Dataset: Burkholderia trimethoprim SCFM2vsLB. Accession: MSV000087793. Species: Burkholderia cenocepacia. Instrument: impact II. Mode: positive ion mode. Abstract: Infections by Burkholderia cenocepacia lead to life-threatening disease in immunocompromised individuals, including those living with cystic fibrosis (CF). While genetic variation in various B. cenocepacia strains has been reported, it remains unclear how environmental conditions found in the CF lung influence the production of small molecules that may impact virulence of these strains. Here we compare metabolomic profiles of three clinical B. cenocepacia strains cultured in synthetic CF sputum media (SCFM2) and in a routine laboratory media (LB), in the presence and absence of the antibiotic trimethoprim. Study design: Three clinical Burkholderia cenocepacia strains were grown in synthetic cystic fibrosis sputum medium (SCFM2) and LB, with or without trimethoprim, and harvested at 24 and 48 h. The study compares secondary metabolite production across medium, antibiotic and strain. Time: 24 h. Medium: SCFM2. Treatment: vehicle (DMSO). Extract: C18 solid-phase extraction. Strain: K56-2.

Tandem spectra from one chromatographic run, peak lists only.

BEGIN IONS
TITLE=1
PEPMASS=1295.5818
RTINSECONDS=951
659.2863 999
1295.5833 517
660.2910 349
977.4344 187
637.3051 73
1293.5986 60
974.9529 34
END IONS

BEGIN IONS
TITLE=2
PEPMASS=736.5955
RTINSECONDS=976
381.2970 999
378.2895 412
557.4410 179
245.1587 46
END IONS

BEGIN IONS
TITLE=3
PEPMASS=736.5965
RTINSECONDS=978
381.2974 999
378.2895 380
557.4420 157
245.1594 47
END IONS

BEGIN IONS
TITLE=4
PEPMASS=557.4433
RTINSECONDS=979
378.2889 999
245.1591 959
557.4420 731
112.0280 335
223.0492 307
323.2258 229
415.2742 191
131.0016 150
85.1015 94
71.0851 45
END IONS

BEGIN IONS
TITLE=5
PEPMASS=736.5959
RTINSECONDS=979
381.2973 999
378.2895 355
557.4427 170
245.1589 46
END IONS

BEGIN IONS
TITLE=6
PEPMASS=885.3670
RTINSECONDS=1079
119.0856 999
885.3649 585
91.0543 137
689.2422 89
377.0539 81
649.2102 53
807.3191 44
571.1643 43
767.2905 40
313.1938 21
END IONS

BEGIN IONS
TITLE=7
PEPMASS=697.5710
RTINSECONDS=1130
115.0867 999
697.5701 379
352.2848 141
264.2697 123
133.0976 92
695.5934 54
END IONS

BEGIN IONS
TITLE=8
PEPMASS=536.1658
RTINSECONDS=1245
281.0510 999
299.0621 753
147.0658 434
149.0450 404
503.1068 270
519.1381 178
536.1645 147
326.9659 130
221.0847 120
344.9767 109
415.0365 106
225.0431 95
167.0558 94
359.0299 55
END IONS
